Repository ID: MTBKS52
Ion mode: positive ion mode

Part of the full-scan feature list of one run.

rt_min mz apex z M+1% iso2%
15.99 486.493 1.4e1 - - -
16.00 649.645 3.5e1 - - -
16.00 584.611 2.1e1 - - -
16.00 615.558 2.0e1 - - -
16.00 700.684 1.8e1 - - -
16.00 571.473 1.4e1 - - -
16.01 143.960 6.2e1 - - -
16.01 650.654 6.0e1 - - -
16.01 591.566 3.6e1 - - -
16.01 603.565 3.2e1 - - -
16.01 692.699 3.0e1 - - -
16.01 575.518 3.0e1 - - -
16.01 504.448 2.2e1 - - -
16.01 493.445 2.0e1 - - -
16.02 146.979 3.7e1 - - -
16.02 508.489 3.5e1 - - -
16.02 628.568 2.8e1 - - -
16.02 541.537 2.6e1 - - -
16.02 313.243 2.5e1 - - -
16.02 547.486 2.0e1 - - -
16.02 138.980 1.6e1 - - -
16.02 665.396 5.7e1 - - -
16.02 662.652 5.4e1 - - -
16.02 284.184 3.7e1 - - -
16.02 641.598 3.1e1 - - -
16.02 186.982 2.9e1 - - -
16.02 633.603 2.9e1 - - -
16.02 599.517 2.1e1 - - -
16.02 584.491 1.6e1 - - -
16.02 713.650 1.5e1 - - -
16.03 275.271 6.4e1 1 21 -
16.03 548.519 5.4e1 - - -
16.03 581.587 4.1e1 - - -
16.03 539.525 3.3e1 - - -
16.03 686.648 3.1e1 - - -
16.03 688.666 3.0e1 - - -
16.03 645.599 2.7e1 - - -
16.03 927.242 1.6e1 - - -
16.04 550.531 6.7e1 1 55 -
16.04 332.293 6.4e1 - - -
16.04 406.338 5.2e1 - - -
16.04 510.490 3.9e1 - - -
16.04 492.275 3.3e1 - - -
16.04 670.620 2.9e1 - - -
16.04 519.454 2.1e1 - - -
16.04 527.534 1.9e1 - - -
16.04 101.011 1.5e1 - - -
16.04 217.102 1.3e1 - - -
16.05 688.674 2.5e1 - - -
16.06 534.498 4.7e1 - - -
16.06 672.642 3.4e1 - - -
16.06 661.651 3.0e1 - - -
16.06 284.911 2.9e1 - - -
16.06 533.474 2.3e1 - - -
16.06 171.147 1.3e1 - - -
16.07 562.526 5.8e1 - - -
16.07 484.382 1.5e1 - - -
16.08 536.518 6.2e1 - - -
16.08 561.517 3.3e1 - - -
16.08 652.679 3.0e1 - - -
16.08 516.443 2.0e1 - - -
16.08 406.327 5.4e1 - - -
16.08 623.630 4.1e1 - - -
16.08 633.620 3.0e1 - - -
16.09 602.562 5.5e1 - - -
16.09 526.531 4.5e1 - - -
16.09 658.615 3.9e1 - - -
16.09 700.667 2.9e1 - - -
16.09 647.625 2.7e1 - - -
16.09 245.879 2.5e1 - - -
16.09 665.679 2.3e1 - - -
16.09 715.198 1.8e1 - - -
16.09 443.340 1.5e1 - - -
16.10 554.556 6.7e1 - - -
16.10 512.516 4.3e1 - - -
16.10 182.962 3.9e1 - - -
16.10 498.505 3.0e1 - - -
16.10 511.502 2.3e1 - - -
16.10 519.465 1.8e1 - - -
16.10 494.821 1.3e1 - - -
16.10 241.883 1.3e1 - - -
16.11 638.658 4.5e1 - - -
16.11 357.268 3.5e1 - - -
16.11 494.474 2.7e1 - - -
16.11 401.289 2.4e1 - - -
16.11 657.613 2.3e1 - - -
16.11 733.546 1.5e1 - - -
16.12 630.592 6.1e1 - - -
16.12 524.518 6.0e1 - - -
16.12 636.633 4.7e1 - - -
16.12 649.630 2.9e1 - - -
16.12 484.476 2.8e1 - - -
16.12 601.539 2.4e1 - - -
16.12 677.666 2.2e1 - - -
16.12 718.717 1.5e1 - - -
16.13 588.538 6.0e1 - - -
16.13 648.636 5.0e1 - - -
16.13 141.984 3.8e1 - - -
16.13 182.191 3.3e1 - - -
16.13 663.466 2.6e1 - - -
16.13 525.515 2.5e1 - - -
16.13 113.015 2.1e1 - - -
16.13 720.709 1.6e1 - - -
16.13 140.964 1.6e1 - - -
16.13 505.456 1.2e1 - - -
16.13 605.577 4.7e1 - - -
16.13 579.572 3.6e1 - - -
16.13 223.992 2.9e1 - - -
16.13 532.481 2.7e1 - - -
16.13 694.601 1.6e1 - - -
16.14 510.501 4.3e1 - - -
16.14 688.680 2.7e1 - - -
16.14 665.423 1.8e1 - - -
16.14 483.456 1.6e1 - - -
16.15 553.549 3.8e1 - - -
16.15 649.640 3.1e1 - - -
16.15 546.491 2.9e1 - - -
16.15 587.518 2.9e1 - - -
16.15 656.617 2.4e1 - - -
16.15 490.427 1.6e1 - - -
16.16 636.627 5.2e1 - - -
16.16 638.648 4.9e1 - - -
16.16 524.509 4.8e1 - - -
16.16 628.571 3.1e1 - - -
16.16 635.642 2.6e1 - - -
16.16 492.439 1.6e1 - - -
16.16 424.368 1.4e1 - - -
16.17 562.530 6.1e1 - - -
16.17 603.559 3.4e1 - - -
16.17 484.488 2.3e1 - - -
16.17 115.966 1.7e1 - - -
16.17 756.700 1.5e1 - - -
16.18 146.980 4.6e1 - - -
16.18 644.603 4.2e1 - - -
16.18 560.516 4.1e1 - - -
16.18 549.511 3.6e1 - - -
16.18 619.599 3.2e1 - - -
16.18 751.487 1.5e1 - - -
16.19 610.622 5.5e1 - - -
16.19 674.656 3.7e1 - - -
16.19 591.557 3.5e1 - - -
16.19 572.502 3.3e1 - - -
16.19 690.697 3.0e1 - - -
16.19 597.610 2.8e1 - - -
16.19 535.501 2.5e1 - - -
16.19 684.639 2.1e1 - - -
16.19 707.721 1.5e1 - - -
16.19 250.178 6.2e1 - - -
16.19 548.514 5.8e1 - - -
16.19 671.631 4.4e1 - - -
16.19 593.577 4.2e1 - - -
16.19 635.625 3.2e1 - - -
16.19 401.296 3.1e1 - - -
16.19 573.517 2.4e1 - - -
16.19 714.680 1.9e1 - - -
16.19 927.249 1.8e1 - - -
16.20 660.639 4.7e1 - - -
16.20 284.184 2.3e1 - - -
16.21 526.529 4.8e1 - - -
16.21 512.505 3.7e1 - - -
16.21 284.916 1.8e1 - - -
16.22 582.584 5.6e1 - - -
16.22 676.674 4.3e1 - - -
16.22 609.620 3.7e1 - - -
16.22 617.580 3.5e1 - - -
16.22 141.958 3.0e1 - - -
16.22 672.654 2.8e1 - - -
16.22 385.297 2.4e1 - - -
16.23 662.654 5.2e1 - - -
16.23 565.545 3.6e1 - - -
16.23 644.613 3.5e1 - - -
16.23 600.539 3.4e1 - - -
16.23 687.633 2.3e1 - - -
16.23 716.698 1.9e1 - - -
16.23 557.463 1.5e1 - - -
16.24 650.644 5.2e1 - - -
16.24 591.563 4.5e1 - - -
16.24 579.567 3.7e1 - - -
16.24 539.532 3.4e1 - - -
16.24 186.984 2.3e1 - - -
16.24 558.501 2.0e1 - - -
16.24 514.524 1.9e1 - - -
16.24 466.426 1.7e1 - - -
16.24 633.598 3.4e1 - - -
16.24 520.484 3.1e1 - - -
16.24 506.475 2.4e1 - - -
16.24 102.127 2.2e1 - - -
16.25 620.599 6.1e1 - - -
16.25 582.592 6.0e1 - - -
16.25 660.636 3.9e1 1 52 -
16.25 385.287 3.7e1 - - -
16.25 595.593 3.6e1 - - -
16.25 586.522 3.2e1 - - -
16.25 569.572 3.1e1 - - -
16.25 525.514 2.9e1 - - -
16.25 561.521 2.7e1 - - -
16.25 659.635 2.3e1 - - -
16.25 682.621 2.3e1 - - -
16.25 145.956 2.2e1 - - -
16.25 284.911 1.8e1 - - -
